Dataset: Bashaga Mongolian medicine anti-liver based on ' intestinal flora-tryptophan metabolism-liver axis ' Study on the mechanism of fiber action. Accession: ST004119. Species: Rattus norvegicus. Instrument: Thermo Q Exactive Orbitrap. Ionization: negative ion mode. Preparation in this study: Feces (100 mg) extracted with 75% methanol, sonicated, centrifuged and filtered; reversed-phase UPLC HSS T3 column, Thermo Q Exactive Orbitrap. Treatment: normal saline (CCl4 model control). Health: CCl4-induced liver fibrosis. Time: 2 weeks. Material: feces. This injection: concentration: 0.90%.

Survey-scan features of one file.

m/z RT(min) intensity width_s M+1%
163.0252 10.91 1.9e4 28 -
342.8964 10.91 1.7e4 25 -
131.0702 10.91 1.5e4 13 -
120.8955 10.95 3.0e5 9 -
490.1514 10.95 2.5e5 6 29
119.9457 10.95 2.4e5 79 -
617.5105 10.95 2.2e5 15 -
152.8856 10.95 1.9e5 11 -
146.9206 10.95 1.8e5 17 -
321.0435 10.95 1.7e5 11 -
333.9381 10.95 1.6e5 51 -
194.9051 10.95 1.6e5 9 -
148.9691 10.95 1.5e5 11 -
279.0094 10.95 1.3e5 9 -
517.2625 10.95 1.3e5 17 -
363.9870 10.95 1.2e5 11 -
253.1443 10.95 1.2e5 40 -
380.1601 10.95 1.1e5 11 -
406.0210 10.95 1.1e5 6 -
221.0814 10.95 1.0e5 70 -
147.9619 10.95 8.8e4 9 -
418.9154 10.95 8.6e4 21 -
219.8717 10.95 7.9e4 28 -
356.0471 10.95 6.7e4 9 -
346.9967 10.95 6.5e4 13 -
523.9083 10.95 5.4e4 6 -
392.9768 10.95 5.1e4 17 -
222.0015 10.95 3.5e4 32 -
404.9248 10.95 3.1e4 21 -
153.0043 10.95 3.1e4 11 -
208.9766 10.95 3.1e4 15 -
362.7137 10.95 2.9e4 23 -
408.8868 10.95 2.8e4 19 -
183.9158 10.95 2.7e4 32 -
304.9370 10.95 2.7e4 23 -
343.9256 10.95 2.6e4 38 -
354.8711 10.95 2.4e4 28 -
325.9059 10.95 1.6e4 17 -
507.2729 10.98 1.0e5 23 -
408.7907 10.98 8.2e4 26 -
136.8619 10.98 8.1e4 13 -
387.9347 10.98 7.9e4 40 -
486.9029 10.98 5.7e4 32 -
293.1761 10.98 5.5e4 6 -
255.9216 10.98 4.8e4 17 -
200.8508 10.98 3.3e4 32 -
174.0010 10.98 2.7e4 23 -
159.9853 10.98 2.0e4 28 -
299.2590 11.02 4.1e5 9 20
545.2573 11.02 4.0e5 6 -
222.8403 11.02 2.8e5 75 -
253.7936 11.02 2.0e5 6 -
284.8411 11.02 1.8e5 38 28
323.8132 11.02 1.4e5 11 -
530.3100 11.02 1.3e5 9 -
442.8668 11.02 4.3e4 32 -
428.3166 11.05 2.1e5 9 -
525.3253 11.05 1.3e5 19 36
621.4722 11.05 8.5e4 15 33
282.9406 11.05 6.3e4 32 -
238.8354 11.05 5.6e4 40 -
411.0936 11.05 4.8e4 24 -
467.8431 11.05 4.3e4 15 -
429.8196 11.05 4.2e4 28 -
145.9256 11.09 9.6e4 60 -
295.2277 11.09 9.3e4 9 -
214.8588 11.09 7.5e4 70 -
126.9038 11.13 3.3e5 21 -
431.1895 11.13 3.1e5 9 -
397.3320 11.13 2.8e5 9 30
309.1742 11.13 2.6e5 15 -
115.9151 11.13 2.4e5 19 -
394.3327 11.13 1.5e5 7 -
134.8889 11.13 1.4e5 13 -
217.8534 11.13 1.3e5 102 -
479.2834 11.13 1.3e5 13 -
193.0862 11.13 1.3e5 60 -
328.0523 11.13 1.1e5 11 -
326.1875 11.13 1.1e5 62 -
115.9249 11.13 9.6e4 17 -
160.9344 11.13 9.5e4 11 -
270.7781 11.13 7.7e4 19 -
516.1667 11.13 7.7e4 11 -
481.3320 11.13 7.4e4 13 -
495.2783 11.13 6.8e4 19 -
216.9441 11.13 6.6e4 21 -
102.9365 11.13 3.5e4 41 -
166.0217 11.13 2.9e4 53 -
521.2575 11.16 6.2e4 9 -
157.9696 11.20 5.3e4 36 -
302.8072 11.20 4.1e4 32 -
313.8362 11.23 2.2e5 66 -
199.8503 11.23 1.6e5 45 -
237.8167 11.23 1.5e5 43 -
425.3638 11.23 1.5e5 15 18
513.0414 11.23 8.4e4 11 -
596.2872 11.23 5.6e4 15 -
145.0497 11.23 5.3e4 17 -
425.8769 11.23 2.9e4 13 -
324.8134 11.23 2.8e4 34 -
153.8675 11.27 3.9e5 19 -
226.8297 11.27 3.3e5 83 -
138.8889 11.27 2.8e5 11 -
197.8071 11.27 2.8e5 11 -
132.8667 11.27 2.6e5 39 -
232.8250 11.27 2.5e5 11 -
155.8645 11.27 2.4e5 19 -
218.8244 11.27 2.3e5 11 -
195.8100 11.27 2.3e5 11 -
396.1460 11.27 2.0e5 32 13
121.0282 11.27 1.9e5 41 -
497.2940 11.27 1.8e5 15 30
199.8042 11.27 1.2e5 21 -
152.8855 11.27 1.1e5 11 -
485.2824 11.27 1.1e5 43 21
452.8959 11.27 1.0e5 39 -
357.8895 11.27 8.8e4 36 -
214.9528 11.27 8.8e4 41 -
180.8405 11.27 8.7e4 11 -
220.8216 11.27 8.4e4 15 -
121.9428 11.27 8.4e4 75 -
219.8245 11.27 8.2e4 13 -
301.0331 11.27 8.1e4 11 -
376.8768 11.27 6.5e4 15 -
295.7358 11.27 6.2e4 11 -
297.7332 11.27 6.2e4 17 -
507.4414 11.27 6.1e4 11 -
256.7909 11.27 6.1e4 11 -
220.8726 11.27 5.8e4 24 -
167.8358 11.27 5.5e4 13 -
157.8616 11.27 2.0e4 24 -
118.9256 11.30 3.6e5 34 -
379.1789 11.30 2.0e5 6 -
133.9224 11.30 2.0e5 36 -
218.8759 11.30 1.5e5 21 -
134.8879 11.30 1.4e5 19 -
549.0864 11.30 1.4e5 9 -
367.9181 11.30 1.2e5 45 -
176.8424 11.30 1.2e5 15 -
356.0470 11.30 1.2e5 19 -
178.8427 11.30 1.2e5 30 -
202.9056 11.30 1.0e5 83 -
177.9076 11.30 9.7e4 9 -
297.9651 11.30 9.0e4 26 -
268.7789 11.30 8.7e4 34 -
289.9022 11.30 7.3e4 13 -
202.9282 11.30 7.0e4 9 -
382.9428 11.30 6.6e4 9 -
259.9503 11.30 6.3e4 17 -
266.9847 11.30 6.3e4 36 -
514.7966 11.30 2.7e4 51 -
121.9983 11.30 2.2e4 15 -
327.1798 11.30 2.2e4 22 -
142.9278 11.34 4.0e5 73 -
216.8798 11.34 3.0e5 24 -
115.9153 11.34 2.5e5 43 -
384.9086 11.34 2.4e5 36 -
400.1476 11.34 2.2e5 9 -
160.0240 11.34 2.0e5 75 -
102.9306 11.34 1.9e5 49 -
374.8794 11.34 1.6e5 28 -
264.9445 11.34 1.5e5 19 -
146.9266 11.34 1.2e5 30 -
115.9524 11.34 1.1e5 11 -
248.9215 11.34 1.1e5 86 -
130.9278 11.34 1.1e5 11 -
115.9253 11.34 1.0e5 28 -
204.9239 11.34 7.7e4 41 -
222.8294 11.34 7.3e4 9 -
245.0024 11.34 6.8e4 71 -
128.9273 11.34 6.4e4 32 -
136.0252 11.34 5.7e4 15 -
144.9164 11.34 4.7e4 26 -
163.0251 11.34 3.5e4 36 -
478.8207 11.34 3.4e4 34 -
169.8330 11.34 3.2e4 9 -
156.8645 11.34 2.5e4 17 -
199.8638 11.34 2.1e4 30 -
456.8389 11.38 2.0e5 54 -
459.8573 11.38 1.2e5 32 -
299.9308 11.38 1.0e5 56 -
410.1619 11.38 5.9e4 13 -
134.9206 11.38 5.3e4 26 -
100.9245 11.38 5.2e4 19 -
495.3150 11.38 5.1e4 17 -
622.8502 11.38 5.0e4 11 -
136.8618 11.38 4.7e4 22 -
714.7883 11.38 4.7e4 41 -
115.9273 11.38 4.3e4 11 -
404.9248 11.38 2.3e4 28 -
142.0400 11.38 1.7e4 19 -
626.7932 11.41 1.3e5 36 -
481.1236 11.41 7.7e4 30 -
711.7703 11.41 6.1e4 36 -
204.9313 11.41 5.5e4 32 -
612.8213 11.41 5.0e4 11 -
145.9178 11.41 5.0e4 30 -
371.8611 11.45 2.4e5 58 -
544.8345 11.45 9.7e4 17 -
663.3558 11.45 8.9e4 11 -
